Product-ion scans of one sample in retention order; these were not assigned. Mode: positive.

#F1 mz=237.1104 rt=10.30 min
186.9711[100] 192.9389[85] 190.9411[59] 186.9889[40] 172.9394[34] 193.9833[29]
84.9600[28] 135.9053[25] 128.9518[21] 187.9436[19] 172.9862[17] 218.9361[17]
237.1092[16] 146.9778[16]

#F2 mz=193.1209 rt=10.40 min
193.1201[100] 161.0210[8] 160.9895[4] 179.0296[3] 160.9505[3] 147.0066[3]
161.9786[2] 139.0746[1] 129.0163[1] 161.0676[1]

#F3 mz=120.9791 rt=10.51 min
88.9529[100] 120.9759[23] 102.9747[16] 84.9601[15] 61.0385[13] 103.0067[8]
93.0102[7] 111.9823[6] 71.9303[6] 116.9490[5] 103.0357[4] 59.0472[4]
86.9507[4] 59.0299[4]

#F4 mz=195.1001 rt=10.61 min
84.9602[100] 135.0459[11] 147.0203[10] 144.9614[10] 136.9113[9] 130.9486[9]
151.0588[8] 164.9585[6] 116.9455[6] 159.0938[6] 195.1024[5] 163.0449[5]
134.8970[5] 84.9369[5]

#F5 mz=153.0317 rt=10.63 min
153.0332[100] 120.9792[67] 88.9523[42] 122.9777[15] 121.0064[12] 122.9643[8]
121.0416[7] 135.0331[7] 125.0422[6] 135.1148[4]

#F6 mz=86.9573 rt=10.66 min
86.9607[100] 58.9699[64] 68.9828[62] 58.9580[46] 67.0524[16] 54.9455[9]
59.0064[3]

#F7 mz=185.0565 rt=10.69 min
136.9861[100] 121.0060[44] 166.9932[43] 122.9727[36] 135.0187[33] 129.0142[30]
120.9625[25] 152.9783[24] 120.9505[23] 107.0194[22] 90.9947[20] 166.9345[17]
133.0222[17] 58.9403[17]

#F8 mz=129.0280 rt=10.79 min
129.0302[100] 97.0041[40] 100.9327[13] 84.9605[10] 113.0450[8] 75.0016[8]
100.9537[7] 62.9810[5] 56.9423[3] 92.9868[3] 109.0237[2] 97.0366[1]

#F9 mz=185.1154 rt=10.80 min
121.0039[100] 82.9610[72] 136.9836[70] 166.9994[66] 120.9585[64] 153.0297[35]
133.0627[35] 124.9731[30] 135.0181[27] 129.0719[26] 152.9780[25] 58.0656[23]
138.9636[20] 105.0057[19]

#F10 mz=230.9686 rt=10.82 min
84.9602[100] 198.9428[63] 156.8892[31] 160.9237[19] 199.0773[15] 180.9686[14]
124.9377[14] 140.9148[14] 166.9422[12] 154.9499[11] 198.9792[10] 129.0560[10]
142.9304[9] 150.9728[8]

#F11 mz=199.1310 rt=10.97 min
84.9598[100] 116.9310[37] 84.0241[35] 122.9676[34] 136.9815[33] 150.9987[28]
134.9433[26] 120.9559[26] 57.0341[25] 149.0123[23] 166.9635[23] 199.1306[23]
82.9789[23] 124.9398[21]

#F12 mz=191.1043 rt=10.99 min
84.9603[100] 129.9241[60] 188.9460[48] 68.9837[46] 127.9554[37] 121.0643[27]
170.9390[23] 130.0130[20] 113.9754[19] 191.1063[18] 62.0102[17] 73.0281[16]
186.9349[13] 128.0149[13]

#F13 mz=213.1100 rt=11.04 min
213.1079[100] 135.9319[83] 134.9428[74] 84.9601[74] 162.9364[73] 172.9275[66]
177.0319[57] 195.0686[50] 136.9734[49] 148.9562[43] 167.8570[30] 166.9017[28]
132.9017[24] 109.0209[20]

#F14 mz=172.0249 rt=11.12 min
172.0233[100] 138.9633[18] 145.9788[14] 84.9603[11] 154.8950[8] 155.9674[8]
68.0617[7] 154.0112[5] 153.9851[5] 84.9701[4] 143.9419[2] 139.9679[2]
162.9963[2] 144.9732[1]

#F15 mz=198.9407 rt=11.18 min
84.9602[100] 120.9546[39] 170.9692[26] 124.9426[21] 106.9733[18] 166.9552[18]
167.0476[17] 81.0711[17] 150.9642[16] 198.9398[16] 153.1243[14] 100.9529[13]
58.9603[13] 181.0109[11]

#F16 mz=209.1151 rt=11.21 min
84.9617[100] 176.9634[80] 191.9428[43] 128.9650[40] 191.0492[37] 172.9577[37]
176.9915[36] 70.0617[35] 103.9453[34] 144.9762[34] 144.9880[33] 190.9639[31]
163.9392[30] 170.9306[27]

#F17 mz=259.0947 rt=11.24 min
84.9594[100] 259.0985[40] 194.9385[27] 129.0171[23] 132.9642[16] 157.0110[15]
209.9154[14] 208.9297[14] 194.9073[13] 222.8947[12] 180.9825[12] 197.9362[10]
243.0005[10] 209.8726[9]

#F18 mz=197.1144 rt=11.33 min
197.1140[100] 165.0071[30] 164.9361[27] 166.9292[17] 64.9781[15] 165.9656[14]
164.9666[14] 168.9071[13] 152.9220[12] 166.0506[9] 152.0562[9] 83.0199[9]
165.0439[8] 178.9836[7]

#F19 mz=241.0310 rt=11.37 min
71.0836[100] 135.1125[99] 192.9617[93] 195.0715[70] 162.9701[66] 190.9389[62]
81.0314[60] 190.9264[55] 126.9999[50] 134.9416[45] 180.9643[42] 191.9531[34]
190.9628[28] 172.9507[24]

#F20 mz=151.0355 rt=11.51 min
103.0146[100] 86.9561[67] 88.9988[51] 109.0629[25] 100.9515[23] 116.9325[20]
102.9688[17] 84.9584[16] 107.0845[16] 133.0237[15] 91.0520[14] 88.9764[13]
57.0169[12] 138.9222[10]

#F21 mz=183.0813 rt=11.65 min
132.9018[100] 133.0231[92] 143.9361[63] 88.9676[60] 150.9157[56] 118.9629[48]
136.9349[43] 146.9696[42] 118.9279[39] 138.9709[38] 164.9590[35] 117.0275[33]
152.9924[32] 83.0475[28]

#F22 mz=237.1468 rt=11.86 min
186.9721[100] 218.9404[79] 205.0613[78] 172.9406[75] 219.0017[64] 192.9402[58]
190.9443[52] 176.9422[50] 172.9525[48] 135.0256[47] 84.9590[45] 237.1497[45]
165.0455[36] 193.9421[32]

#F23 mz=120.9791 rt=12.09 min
88.9536[100] 120.9776[34] 90.9461[8] 93.0124[8] 84.9565[5] 106.9870[4]
103.0035[4] 92.9415[3] 89.0169[3]

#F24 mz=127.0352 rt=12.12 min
127.0349[100] 109.0233[32] 95.0062[22] 88.9523[10] 82.9607[4] 94.9731[3]
76.9980[3] 103.9889[2] 79.0101[2] 109.1004[1]

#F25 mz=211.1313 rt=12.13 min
192.9378[100] 144.0495[76] 84.9584[74] 178.9519[54] 114.9654[48] 58.9612[45]
178.9745[43] 211.1318[30] 80.9464[29] 164.9445[29] 99.0449[28] 92.0557[27]
93.0686[26] 179.0204[21]

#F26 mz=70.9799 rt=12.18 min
71.0498[100] 70.9808[19] 71.3950[1] 71.0949[1]

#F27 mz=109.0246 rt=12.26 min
109.0240[100] 76.9998[29] 79.0128[22] 92.9862[19] 92.9579[16] 103.9405[16]
84.9572[14] 95.0102[12] 101.0060[10] 76.9268[8] 100.0067[2] 93.0216[1]
77.0333[1]

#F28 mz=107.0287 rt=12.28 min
107.0300[100] 77.0191[28] 74.9322[14] 97.9594[9] 75.0017[9] 88.9497[7]
84.9601[3] 70.9690[1] 88.9710[1]

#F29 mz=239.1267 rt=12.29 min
84.9601[100] 105.0332[88] 163.0765[66] 59.0487[45] 174.9528[38] 90.9762[36]
160.9401[34] 155.9764[31] 176.9491[24] 160.9926[23] 146.9320[20] 193.1170[18]
143.1170[17] 130.9472[16]

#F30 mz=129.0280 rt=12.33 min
97.0040[100] 56.9422[19] 83.0853[15] 85.0125[15] 84.9575[14] 79.0139[13]
94.9864[9] 55.9364[7] 105.0018[6] 82.9587[3] 98.0099[3]

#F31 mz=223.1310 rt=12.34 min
223.1299[100] 204.9800[76] 190.9389[74] 84.9587[73] 112.9902[69] 191.0068[67]
112.9791[62] 186.9693[54] 210.9235[50] 90.9752[44] 145.0402[39] 127.0030[36]
187.9743[35] 56.9654[28]

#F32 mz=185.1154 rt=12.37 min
135.0197[100] 121.0046[97] 152.9790[70] 84.9620[60] 120.9602[60] 62.9787[48]
105.0092[43] 127.0054[41] 123.0179[37] 104.9600[37] 90.9841[37] 69.0187[32]
166.9941[30] 88.9526[19]

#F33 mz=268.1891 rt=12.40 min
218.9379[100] 236.1613[58] 185.9744[35] 268.1903[34] 179.0713[34] 91.0560[30]
211.9887[29] 84.9582[29] 193.9086[27] 194.9358[25] 206.9285[23] 201.9483[22]
139.9851[21] 164.0589[20]

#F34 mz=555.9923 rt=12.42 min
89.0597[100] 133.0855[49] 67.0152[34] 177.1105[26] 515.2729[26] 73.0638[24]
166.0948[17] 471.2476[17] 97.0638[17] 525.7434[16] 188.1047[13] 210.1187[12]
80.0566[12] 463.2607[12]

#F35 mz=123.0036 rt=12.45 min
123.0053[100] 113.9702[58] 95.0075[58] 104.9670[53] 90.9804[46] 121.0070[38]
66.9847[20] 113.0222[4] 121.0580[2] 54.9198[2] 91.0251[2]

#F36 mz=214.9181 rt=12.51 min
214.9185[100] 183.0131[12] 198.9627[11] 205.9612[9] 182.9671[7] 196.9739[7]
148.9361[6] 182.9397[5] 150.9639[4] 182.9019[3] 168.9598[3] 184.1007[2]
205.9901[1] 199.0011[1]

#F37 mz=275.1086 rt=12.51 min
229.1116[100] 171.0688[73] 113.0255[56] 199.0625[35] 111.0139[17] 169.0515[17]
180.9929[12] 192.9516[10] 161.0222[10] 224.8655[10] 171.9960[10] 212.9267[10]
200.0562[10] 166.9184[9]

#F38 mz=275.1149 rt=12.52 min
229.1113[100] 113.0279[84] 171.0706[81] 275.1162[26] 122.9368[25] 229.0008[22]
136.9717[20] 84.9596[20] 149.1089[16] 111.0111[15] 212.9627[15] 214.9187[14]
167.0726[14] 169.0526[13]

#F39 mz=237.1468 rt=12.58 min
84.9589[100] 218.9384[80] 214.1473[58] 186.9749[36] 172.9420[35] 192.9426[33]
190.9869[30] 204.9816[30] 237.1481[30] 107.0453[30] 82.9825[29] 119.0855[25]
159.9409[24] 159.0218[23]

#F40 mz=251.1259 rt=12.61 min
251.1255[100] 186.9241[7] 219.0070[4] 204.9838[3] 173.0103[3] 218.9100[2]
204.9051[2] 56.0588[1] 173.0266[1]

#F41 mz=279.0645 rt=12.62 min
214.9148[100] 80.9476[45] 170.9287[39] 60.0813[39] 84.9593[38] 173.8621[31]
136.0795[30] 215.0203[28] 234.9461[27] 147.0109[23] 149.0234[21] 260.8985[20]
247.1624[20] 142.9835[18]

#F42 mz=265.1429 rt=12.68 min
265.1419[100] 84.9591[43] 68.9980[38] 187.0263[38] 190.9415[34] 175.0036[32]
88.9791[32] 93.0699[30] 172.9330[29] 227.8908[27] 157.0121[26] 214.9174[23]
118.9268[23] 209.0737[23]

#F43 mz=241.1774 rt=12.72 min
241.1788[100] 175.9718[42] 163.8836[33] 190.9421[27] 194.0142[23] 71.0487[19]
87.0444[17] 223.9160[12] 166.9447[10] 167.1265[10] 209.1143[8] 209.1848[3]
166.2057[3] 163.9382[2]

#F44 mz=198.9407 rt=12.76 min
198.9417[100] 167.0483[19] 167.0028[11] 134.9447[9] 166.9831[9] 111.0396[6]
153.1226[5] 107.0804[4] 84.9615[3] 167.8749[3] 167.2025[2] 166.9382[2]
185.1077[1] 121.0631[1]

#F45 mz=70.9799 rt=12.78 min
70.9797[100] 68.9987[16]

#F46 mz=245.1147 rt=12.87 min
84.9609[100] 58.9610[55] 245.1186[37] 198.9131[35] 150.9297[23] 199.9372[18]
170.8806[18] 70.9812[16] 202.1234[15] 197.0003[14] 56.9632[10] 201.9501[9]
226.9986[6] 170.8958[5]

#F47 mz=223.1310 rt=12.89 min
149.0245[100] 190.9410[75] 158.9237[52] 144.9167[51] 133.0259[48] 90.9764[43]
172.9713[42] 190.9748[41] 57.0334[38] 134.0144[36] 205.1063[30] 178.1183[30]
205.9866[29] 160.9268[25]

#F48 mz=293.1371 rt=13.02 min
293.1364[100] 249.1185[76] 87.9802[74] 238.0218[55] 131.0887[42] 230.9816[35]
251.0876[34] 228.9070[32] 246.9108[29] 257.9545[27] 261.0375[27] 154.0566[25]
264.9881[25] 249.0408[25]

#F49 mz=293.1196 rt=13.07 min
87.9792[100] 178.9918[91] 246.9711[71] 84.9579[70] 249.1211[64] 242.9159[64]
260.0793[63] 230.0860[58] 187.0094[55] 237.1022[53] 205.1295[51] 185.0467[49]
155.0289[44] 232.8854[43]

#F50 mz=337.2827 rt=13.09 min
180.1359[100] 292.0538[12] 254.8661[12] 263.0620[11] 293.2180[10] 256.9820[9]
290.9394[9] 251.0753[8] 274.0236[8] 88.9779[8] 277.1403[8] 305.1716[8]
247.0759[8] 183.8978[8]

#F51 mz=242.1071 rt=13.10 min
84.9599[100] 192.9389[50] 242.1067[42] 196.8977[32] 191.9430[22] 168.9613[18]
111.0101[17] 111.9562[17] 151.1263[10] 192.0692[10] 176.9618[9] 97.0495[8]
163.9426[7] 97.1000[6]

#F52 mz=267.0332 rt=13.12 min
188.9703[100] 84.9603[95] 202.9572[81] 179.0373[63] 175.9833[59] 85.0645[57]
204.9592[52] 217.9358[51] 123.0528[46] 206.9999[45] 231.9375[40] 234.8829[39]
163.0720[38] 212.9461[35]

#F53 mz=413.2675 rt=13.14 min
413.2677[100] 301.1400[41] 195.0959[16] 367.1742[15] 208.1663[15] 319.9973[13]
349.2011[13] 368.2175[13] 339.1962[10] 349.9695[10] 331.1040[9] 211.1400[9]
133.1019[9] 321.1224[9]

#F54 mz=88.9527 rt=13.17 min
88.9519[100] 72.9837[28] 60.9872[14] 57.0684[12] 56.9421[12] 72.9355[7]
86.9516[7] 82.9600[6] 75.0126[2]

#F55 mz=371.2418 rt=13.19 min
371.2412[100] 121.0993[15] 275.8830[14] 88.9754[11] 287.8573[11] 291.2181[10]
237.0755[10] 288.9389[9] 353.1671[8] 268.2566[8] 151.0416[7] 285.0744[7]
272.0444[6] 339.0491[6]

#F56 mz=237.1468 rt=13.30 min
163.0378[100] 84.9573[78] 237.1480[75] 142.9832[67] 170.9321[53] 172.9372[49]
57.0696[49] 219.1007[43] 192.9404[40] 145.0294[39] 218.9389[28] 172.9589[23]
162.8810[22] 192.9994[22]

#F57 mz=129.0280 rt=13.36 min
97.0049[100] 68.9813[20] 79.0135[14] 56.9405[12] 107.0097[11] 100.9539[10]
84.9614[9] 85.0245[8] 109.0207[8] 55.0027[5] 76.9994[5] 75.0028[5]
83.0111[4] 100.9323[4]

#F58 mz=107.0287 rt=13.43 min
107.0291[100] 77.0164[22] 89.0182[16] 97.9566[16] 74.9831[11] 105.0137[10]
74.9307[10] 97.9776[6] 96.9933[5] 81.9657[5] 88.9514[4]

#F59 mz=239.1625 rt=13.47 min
239.1623[100] 206.9558[21] 143.0698[7] 224.0202[6] 207.0232[6] 207.9819[5]
206.9248[5] 84.9620[4] 206.8847[4] 221.0124[4] 165.0917[4] 221.1527[3]
183.0611[3] 222.0727[3]

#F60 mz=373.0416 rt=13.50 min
373.0366[100] 308.9545[90] 139.1117[84] 177.0165[77] 277.2032[74] 341.1952[73]
233.0783[71] 247.1211[65] 239.9930[56] 327.1669[56] 221.1232[55] 283.0914[47]
323.2227[47] 277.8753[45]

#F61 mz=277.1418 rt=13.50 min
277.1425[100] 245.9564[62] 210.9040[50] 162.9375[46] 165.0753[45] 174.9342[42]
226.9063[42] 84.9589[41] 186.9214[41] 231.9771[40] 231.0142[38] 189.0880[34]
212.9864[31] 160.9711[30]

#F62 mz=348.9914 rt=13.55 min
215.0223[100] 256.8881[94] 99.1196[66] 105.0344[63] 241.0274[51] 189.0475[49]
85.0651[43] 268.9804[40] 287.1056[38] 272.9844[37] 175.1125[35] 75.0429[33]
243.0978[33] 291.0272[32]

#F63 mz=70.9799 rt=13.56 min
71.0492[100] 70.9819[33] 71.0838[12] 71.3553[1] 71.2239[1] 71.0129[1]

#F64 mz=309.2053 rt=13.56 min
309.2046[100] 263.0450[77] 247.0106[63] 264.0466[49] 221.1105[34] 242.0157[30]
276.9205[29] 279.9161[28] 237.0556[25] 245.9567[25] 249.8810[24] 244.9614[24]
268.9462[23] 202.0010[23]

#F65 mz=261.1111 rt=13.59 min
215.0764[100] 172.0493[74] 181.0986[74] 80.9503[73] 214.9454[71] 69.0310[67]
71.0672[62] 136.9339[59] 140.0795[47] 178.9274[33] 196.9885[32] 197.8915[31]
102.9533[28] 215.9955[28]

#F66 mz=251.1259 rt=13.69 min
205.0527[100] 187.0625[57] 84.9593[33] 204.9856[33] 98.9847[29] 90.9766[24]
188.8805[23] 144.9070[23] 147.0821[22] 218.9976[21] 83.0832[20] 186.9906[19]
202.9348[17] 208.0819[17]

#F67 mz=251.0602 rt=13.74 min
251.0609[100] 204.9940[37] 218.9742[32] 190.9846[17] 191.0251[15] 101.0973[14]
166.9153[13] 219.1427[13] 219.0529[11] 203.9868[10] 198.9393[9] 232.9512[9]
213.9525[8] 246.9438[7]

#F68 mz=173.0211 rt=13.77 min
84.9603[100] 140.9573[90] 154.9739[85] 76.9294[70] 115.9434[56] 89.0404[43]
109.1010[43] 56.9406[38] 100.9718[38] 68.0000[30] 97.0255[26] 115.0412[26]
131.9272[18] 90.9918[12]

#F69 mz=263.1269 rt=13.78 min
198.9388[100] 228.0322[58] 156.8869[54] 186.8975[38] 84.9590[37] 219.1206[34]
184.0157[25] 83.0832[14] 183.8980[10] 186.9255[8] 156.9312[5] 156.9442[4]

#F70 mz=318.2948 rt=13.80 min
256.2634[100] 282.2614[75] 274.2735[15] 86.1023[9] 251.2057[8] 214.9146[8]
275.2773[5] 122.9409[5] 245.9053[5] 266.8804[4] 300.2906[4] 300.2693[4]
285.8783[4] 256.9888[3]

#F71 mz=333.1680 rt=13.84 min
333.1686[100] 256.9975[12] 277.1061[10] 125.0578[5] 301.1024[4] 315.2029[3]
259.0989[3] 268.9984[3] 58.9602[3] 156.9620[3] 220.8858[2] 287.1520[2]
134.9413[2] 226.9839[2]

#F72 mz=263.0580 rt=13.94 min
84.9594[100] 198.9409[45] 156.8876[28] 133.0983[25] 213.1046[22] 203.0628[21]
226.9576[19] 231.9271[15] 142.9788[14] 173.0494[14] 180.9938[13] 212.9923[11]
139.0367[10] 56.9627[9]

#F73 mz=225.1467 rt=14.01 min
225.1463[100] 208.9486[18] 90.9740[14] 207.9530[10] 179.0375[9] 193.9392[9]
192.9394[8] 178.9924[6] 161.0104[6] 192.9809[6] 112.9876[6] 209.0299[5]
206.9388[3] 197.0081[3]

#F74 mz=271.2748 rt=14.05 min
271.2759[100] 253.1779[7] 254.9265[4] 235.2033[4] 239.1415[3] 255.1573[3]
212.0389[2] 238.9702[2] 173.8962[2] 240.1513[1] 240.2438[1] 165.1236[1]
240.7472[1] 217.1950[1]

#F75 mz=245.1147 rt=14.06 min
84.9597[100] 168.9440[97] 183.0116[81] 153.0029[71] 198.9842[49] 192.0985[47]
143.0675[30] 212.9815[28] 171.0154[25] 156.8881[24] 213.0199[22] 93.0726[16]
181.0110[11] 194.9935[8]

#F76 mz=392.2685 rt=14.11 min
392.2688[100] 328.9014[4] 150.0281[4] 373.0210[3] 114.1354[3] 262.1535[3]
72.0880[3] 360.1095[3] 185.0747[2] 375.9696[2] 359.9244[2] 362.0640[2]
372.1777[1] 375.2958[1]

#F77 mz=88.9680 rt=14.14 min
88.9680[100] 65.9793[33] 77.0165[26] 84.9630[20] 86.9515[13] 81.0759[8]
60.9488[8] 60.9924[7] 77.0363[4] 66.0115[4] 56.9416[3] 84.9881[1]

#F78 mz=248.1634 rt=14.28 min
248.1625[100] 239.0959[17] 199.0096[14] 231.9969[12] 231.1555[11] 200.0835[10]
215.9450[8] 230.9858[8] 215.9309[5] 230.0308[4] 216.9588[3] 213.0267[3]
88.9743[2] 199.1647[2]

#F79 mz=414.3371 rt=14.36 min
332.9608[100] 369.3849[92] 122.0640[76] 171.0057[56] 239.1613[49] 302.1422[49]
381.9170[42] 239.9171[41] 240.9911[40] 88.9769[36] 377.0635[35] 198.1871[32]
338.0521[31] 163.1077[30]

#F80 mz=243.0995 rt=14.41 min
123.0283[100] 164.9410[87] 192.9343[84] 226.0140[63] 243.1011[50] 81.0717[47]
159.1148[47] 199.0129[37] 226.0807[37] 167.0094[35] 210.9475[32] 179.1055[29]
226.1832[24] 85.0105[10]

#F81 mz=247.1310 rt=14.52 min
140.9165[100] 182.9622[83] 229.1738[65] 176.9465[59] 247.1327[52] 84.9596[49]
201.0795[45] 155.0008[44] 189.0274[39] 83.0453[30] 56.9631[29] 214.9134[26]
183.0342[26] 136.9288[25]

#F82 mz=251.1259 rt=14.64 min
251.1287[100] 219.0192[21] 181.1187[9] 177.0544[7] 233.0618[7] 204.9850[6]
216.0020[5] 218.9760[2] 217.0828[2] 205.0186[1]

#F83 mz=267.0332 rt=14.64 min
188.9699[100] 216.9683[68] 179.1423[58] 147.1202[56] 183.0466[50] 130.9486[50]
206.9520[48] 84.9564[48] 202.9319[45] 179.0271[43] 172.8819[42] 216.9391[41]
87.9815[39] 217.0214[34]

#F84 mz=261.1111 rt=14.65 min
261.1082[100] 210.9414[31] 190.9402[31] 99.0806[21] 210.9975[17] 127.0089[16]
149.0233[11] 162.9799[11] 71.0877[10] 225.9728[9] 169.0862[8] 84.9594[5]
185.8880[4] 127.0306[4]

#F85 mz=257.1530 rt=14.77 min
135.0776[100] 176.9116[63] 148.9572[42] 220.9439[41] 55.0570[35] 80.0584[33]
206.9318[32] 105.0330[25] 95.0875[21] 206.9770[21] 225.9376[14] 149.1293[10]
97.0633[9] 137.1298[7]

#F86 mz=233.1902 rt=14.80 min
233.1895[100] 84.9599[15] 217.1568[13] 202.1248[9] 201.0185[7] 215.0240[5]
100.9675[5] 105.0738[4] 142.9828[4] 183.0319[3] 188.9846[3] 85.0649[3]
57.0701[2] 138.9747[2]

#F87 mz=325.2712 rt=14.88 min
293.1794[100] 325.2722[63] 242.9151[15] 307.1606[14] 109.1037[13] 70.9812[12]
246.9906[10] 81.0685[8] 279.1973[7] 209.1182[7] 272.9042[7] 257.9535[7]
294.1798[7] 223.1393[7]

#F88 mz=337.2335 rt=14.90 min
337.2344[100] 319.2289[20] 286.8818[17] 171.0802[15] 143.1067[12] 300.9129[10]
272.9079[9] 249.1826[9] 305.1921[8] 305.1052[8] 114.0890[7] 88.9781[7]
275.1559[7] 308.1137[7]

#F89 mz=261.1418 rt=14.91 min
197.0846[100] 258.9377[29] 210.9081[25] 225.2120[23] 149.0217[23] 199.0689[22]
181.1004[18] 215.1596[18] 154.8921[18] 155.0821[13] 176.9482[11] 56.9654[11]
210.9341[10] 227.1042[10]

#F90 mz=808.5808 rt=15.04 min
808.5784[100] 551.3356[5] 186.0789[4] 799.4733[3] 605.4067[3] 405.2070[2]
785.5395[2] 641.4117[2] 113.8638[2] 253.0256[2] 773.2177[2] 775.9756[2]
235.1290[1] 263.8996[1]

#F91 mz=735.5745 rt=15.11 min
184.0744[100] 185.0768[19] 735.5735[14] 86.0950[7] 124.9988[6] 186.0768[5]
327.0817[3]

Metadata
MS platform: 6545 Q-TOF LC/MS
This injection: run type: blank
Study: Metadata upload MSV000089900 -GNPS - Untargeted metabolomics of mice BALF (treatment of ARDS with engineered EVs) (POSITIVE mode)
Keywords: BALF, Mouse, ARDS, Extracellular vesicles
